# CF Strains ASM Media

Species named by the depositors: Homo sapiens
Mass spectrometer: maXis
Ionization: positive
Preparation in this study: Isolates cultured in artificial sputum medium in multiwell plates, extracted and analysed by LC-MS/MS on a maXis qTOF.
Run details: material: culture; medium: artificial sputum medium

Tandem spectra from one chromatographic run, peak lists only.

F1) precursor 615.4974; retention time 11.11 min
95.087,36
101.063,22
133.085,26
164.148,44
184.072,44
221.153,28
240.847,27
241.165,27
264.265,42
265.164,29
305.246,46
313.188,39
315.178,28
315.277,31
319.221,28
328.350,21
335.258,29
338.279,27
349.391,33
370.054,35
490.311,24
504.516,25
553.407,28
554.385,24
555.403,29
559.466,33
559.513,30
579.057,22
589.585,23
600.549,34
611.904,46
613.341,21
613.426,35
613.491,33
613.779,60
615.496,100

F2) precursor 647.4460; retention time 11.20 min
91.058,8
98.984,6
115.964,6
121.065,6
139.074,5
167.071,9
207.131,11
211.060,19
213.077,20
253.136,6
262.252,9
264.266,20
265.273,6
305.174,9
325.208,6
354.373,6
363.175,6
364.191,5
379.233,6
423.194,7
424.098,6
424.208,6
425.198,9
455.823,5
475.299,10
479.312,6
511.837,7
535.322,14
537.333,10
537.383,6
587.427,21
588.431,9
588.462,7
589.438,19
644.618,8
647.448,100

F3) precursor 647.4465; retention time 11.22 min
93.072,5
113.136,5
137.068,5
165.056,5
166.062,5
195.066,5
209.116,5
211.059,32
212.068,7
213.074,14
251.053,5
264.268,22
265.269,9
282.272,8
305.175,7
317.175,5
363.178,13
364.173,7
365.213,6
389.232,6
423.195,11
425.214,5
448.303,5
474.293,21
475.302,10
476.318,11
535.276,5
535.319,27
536.317,9
537.326,6
539.338,10
587.432,19
588.437,9
589.434,15
617.141,6
647.444,100

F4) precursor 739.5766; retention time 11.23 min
103.976,12
116.073,13
180.900,14
204.132,13
218.151,20
244.131,12
251.093,17
252.093,12
256.242,12
260.161,12
262.142,19
263.190,13
269.100,12
277.147,12
280.155,19
281.144,14
288.121,20
290.141,20
307.138,13
308.149,100
309.153,15
309.221,13
310.152,21
387.809,13
460.291,13
570.386,12
615.496,49
616.484,12
630.448,14
632.413,16
654.983,13
684.519,22
735.467,30
736.453,28
737.456,19
737.564,13

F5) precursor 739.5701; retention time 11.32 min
113.134,16
183.065,14
184.072,12
234.146,16
244.130,12
248.152,14
251.088,13
256.125,16
260.139,15
275.799,12
290.143,12
295.227,13
297.145,20
303.187,12
306.131,22
307.111,12
308.150,100
309.152,29
354.763,14
372.249,12
506.331,14
546.086,18
550.401,12
552.511,13
575.424,19
576.437,20
599.507,14
615.487,30
616.496,29
627.441,16
630.405,12
632.425,19
695.450,12
700.592,19
735.450,15
737.487,20

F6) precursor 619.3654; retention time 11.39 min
176.070,17
207.135,12
248.221,11
248.979,15
252.263,14
253.111,14
264.274,35
305.205,19
333.089,12
351.968,11
371.245,11
374.904,14
383.333,13
414.025,15
455.973,12
460.382,12
471.287,12
477.987,11
478.961,12
493.504,12
507.325,14
513.180,12
531.300,12
540.012,21
558.016,12
559.321,12
559.533,11
561.528,11
563.431,29
573.361,18
574.350,14
592.104,11
615.426,14
616.588,12
617.572,11
619.368,100

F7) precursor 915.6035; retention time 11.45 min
87.052,12
97.102,13
115.120,12
117.091,9
127.042,10
177.106,12
185.117,11
196.083,11
215.161,8
226.956,10
242.287,13
243.161,14
273.211,10
299.254,10
300.063,9
300.270,12
327.290,11
328.284,9
349.258,11
359.191,8
387.247,13
434.232,10
456.785,10
510.971,8
521.958,8
551.500,10
570.400,9
641.510,11
777.381,9
810.787,9
855.584,9
856.730,9
899.892,8
911.579,9
912.617,12
915.604,100

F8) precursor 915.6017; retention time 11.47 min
99.079,12
117.093,10
173.115,11
203.123,11
242.281,8
259.217,10
287.181,10
289.199,11
299.254,11
300.265,13
301.273,8
318.878,9
320.865,8
321.008,11
322.787,9
328.293,9
342.780,10
373.170,14
385.216,8
387.736,8
392.881,8
503.316,8
537.430,8
551.498,14
552.501,10
553.495,10
563.079,11
627.542,10
645.333,8
750.493,8
774.480,11
849.096,11
911.863,9
912.644,9
913.647,9
915.601,100

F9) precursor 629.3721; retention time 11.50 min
90.979,10
117.099,10
123.125,14
133.083,10
183.000,14
215.164,12
227.024,10
233.176,8
242.287,16
286.919,13
299.061,8
314.276,11
317.197,11
331.198,7
359.191,10
367.359,9
368.984,9
373.227,11
376.271,9
478.982,8
499.293,8
505.334,11
513.270,9
542.983,9
545.357,10
571.487,8
587.387,11
591.320,8
594.694,9
613.501,10
626.417,8
626.909,7
627.308,7
627.467,8
627.621,8
629.376,100

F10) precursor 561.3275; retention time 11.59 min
252.264,14
253.272,12
262.250,10
264.269,10
265.267,23
273.174,11
276.116,14
281.294,11
282.282,34
283.287,9
288.209,9
299.305,17
309.335,15
310.312,25
319.136,16
319.314,11
320.306,7
330.164,12
330.833,9
359.387,14
392.341,7
411.278,9
449.297,8
450.277,15
504.302,10
515.257,8
515.325,13
516.315,17
520.251,12
542.524,8
558.413,9
558.484,8
558.540,8
559.376,33
559.526,22
561.326,100

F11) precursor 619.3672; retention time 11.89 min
174.108,13
255.234,13
259.258,22
262.256,17
264.275,14
268.991,12
282.280,13
283.266,16
290.929,17
291.943,18
311.305,14
327.155,16
352.953,16
371.164,15
379.257,13
403.259,16
413.999,15
425.312,13
461.887,13
475.989,14
478.008,15
509.271,17
515.315,30
532.431,14
540.002,19
557.995,14
560.999,13
571.258,13
573.358,13
574.387,14
600.690,19
616.566,32
617.398,13
617.464,17
617.665,14
619.365,100

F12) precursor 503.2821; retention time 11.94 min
97.104,15
124.088,14
126.022,10
146.817,9
162.132,12
191.024,10
215.967,13
232.072,8
233.012,13
253.874,17
262.974,10
274.246,12
291.275,8
307.139,8
337.398,10
357.193,12
399.234,11
438.011,10
446.304,7
447.300,9
455.239,6
457.280,15
458.283,8
460.287,10
499.985,9
500.505,12
501.337,9
501.404,10
501.467,7
501.515,5
501.547,9
503.284,100
